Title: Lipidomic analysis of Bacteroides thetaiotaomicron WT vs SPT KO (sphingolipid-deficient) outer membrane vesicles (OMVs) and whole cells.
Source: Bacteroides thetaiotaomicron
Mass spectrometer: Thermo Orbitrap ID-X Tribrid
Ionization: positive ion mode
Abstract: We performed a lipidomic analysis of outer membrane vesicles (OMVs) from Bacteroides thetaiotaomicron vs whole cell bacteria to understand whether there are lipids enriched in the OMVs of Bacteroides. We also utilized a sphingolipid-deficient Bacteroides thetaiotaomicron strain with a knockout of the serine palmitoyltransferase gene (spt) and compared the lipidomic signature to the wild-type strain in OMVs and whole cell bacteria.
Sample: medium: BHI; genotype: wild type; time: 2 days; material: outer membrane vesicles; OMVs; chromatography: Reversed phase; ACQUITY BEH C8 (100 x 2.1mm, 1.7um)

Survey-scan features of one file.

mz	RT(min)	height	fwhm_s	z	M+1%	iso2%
583.543	11.00	4.4e5	4	1	42	9
771.648	11.06	5.4e5	4	1	50	14
766.692	11.06	4.8e5	4	1	48	16
906.260	11.16	1.5e6	3	1	85	71
797.663	11.18	8.1e5	4	1	52	15
792.708	11.18	6.7e5	4	1	53	16
780.708	11.20	6.9e5	4	1	57	16
785.663	11.21	8.3e5	4	1	49	15
768.708	11.24	5.0e5	4	1	49	18
773.663	11.24	5.4e5	5	1	56	17
823.679	11.30	5.3e5	4	1	52	16
818.724	11.30	4.3e5	5	1	62	-
806.724	11.32	7.8e5	5	1	57	16
811.679	11.32	9.3e5	5	1	53	16
799.679	11.36	1.4e6	4	1	53	15
794.724	11.36	1.2e6	4	1	52	16
787.679	11.38	7.0e5	4	1	53	-
782.724	11.38	6.4e5	4	1	53	-
825.695	11.47	1.4e6	4	1	54	16
820.739	11.47	1.3e6	4	1	55	16
808.739	11.49	1.3e6	4	1	54	17
813.695	11.50	1.4e6	4	1	54	15
801.695	11.53	1.1e6	4	1	51	16
796.739	11.53	1.0e6	3	1	50	18
851.710	11.56	6.1e5	8	1	59	22
846.755	11.56	5.3e5	8	1	56	19
839.710	11.60	1.0e6	5	1	58	16
834.755	11.60	8.5e5	5	1	55	19
980.278	11.60	1.5e6	3	1	95	84
827.710	11.64	1.6e6	4	1	57	17
822.755	11.64	1.5e6	4	1	62	16
929.778	11.64	7.3e5	4	1	59	20
815.710	11.67	8.5e5	4	1	51	16
810.755	11.67	8.4e5	4	1	54	18
645.558	11.67	4.1e5	3	1	40	12
214.918	11.69	5.6e5	33	-	-	-
853.726	11.74	1.0e6	5	1	61	18
848.771	11.74	9.5e5	5	1	59	20
1230.957	11.76	7.0e5	12	-	-	-
841.726	11.76	9.0e5	5	1	57	-
836.771	11.77	9.4e5	5	1	51	16
214.918	11.78	5.7e5	4	-	-	-
879.742	11.78	5.4e5	8	1	66	22
874.786	11.78	4.8e5	7	1	63	20
1231.961	11.78	4.6e5	14	-	-	-
829.726	11.83	1.6e6	3	1	57	15
824.771	11.83	1.5e6	3	1	56	17
905.757	11.85	4.7e5	3	1	62	20
867.741	11.88	4.3e5	6	-	-	-
855.742	11.92	9.7e5	4	1	57	20
850.786	11.92	9.2e5	4	1	59	19
957.810	11.93	5.8e5	4	1	52	19
214.918	11.98	6.7e5	16	-	-	-
641.964	11.99	8.2e5	14	2	74	-
1244.973	12.00	1.4e6	14	1	80	34
881.757	12.00	8.5e5	5	1	56	19
876.802	12.00	7.9e5	5	1	54	20
1054.297	12.07	1.4e6	3	1	99	93
907.773	12.09	8.3e5	3	1	66	20
902.818	12.09	7.1e5	3	1	68	20
214.918	12.11	6.9e5	9	-	-	-
852.802	12.15	1.1e6	3	1	52	18
857.757	12.15	9.5e5	3	1	66	15
648.972	12.26	9.5e5	17	1	32	-
1259.992	12.27	1.3e6	17	1	45	16
214.918	12.27	7.4e5	11	1	5	-
667.945	12.27	4.5e5	15	1	36	-
1258.989	12.30	1.6e6	17	-	-	-
649.473	12.31	7.1e5	17	-	-	-
880.833	12.49	5.1e5	3	1	59	16
885.789	12.49	4.7e5	4	1	57	21
1128.316	12.60	9.7e5	4	1	105	99
1273.004	12.63	9.1e5	18	1	80	36
656.481	12.63	4.6e5	17	-	-	-
655.979	12.67	6.1e5	19	-	-	-
228.933	13.05	1.9e6	83	-	-	-
242.949	13.16	1.1e6	132	-	-	-
1202.335	13.24	7.0e5	5	1	115	-
228.933	13.25	2.0e6	13	-	-	-
442.301	13.30	1.6e6	223	-	-	-
310.936	13.35	8.2e5	103	-	-	-
441.298	13.41	5.6e6	257	-	-	-
288.290	13.41	4.7e6	252	1	19	-
440.894	13.41	8.1e5	76	-	-	-
372.907	13.42	8.7e5	69	-	-	-
316.321	13.43	1.8e6	264	-	-	-
455.313	13.45	4.5e5	224	-	-	-
296.921	13.47	1.5e6	86	-	-	-
378.924	13.50	4.8e5	112	-	-	-
214.918	13.51	1.6e6	42	-	-	-
480.850	13.53	8.3e5	64	-	-	-
246.944	13.54	6.9e5	58	-	-	-
556.837	13.54	6.4e5	52	-	-	-
502.865	13.54	5.5e5	51	-	-	-
260.959	13.54	5.1e5	115	-	-	-
364.908	13.55	9.4e5	87	-	-	-
474.834	13.56	7.5e5	47	-	-	-
494.866	13.56	7.6e5	70	-	-	-
228.933	13.57	2.3e6	28	-	-	-
344.876	13.57	1.1e6	47	1	7	-
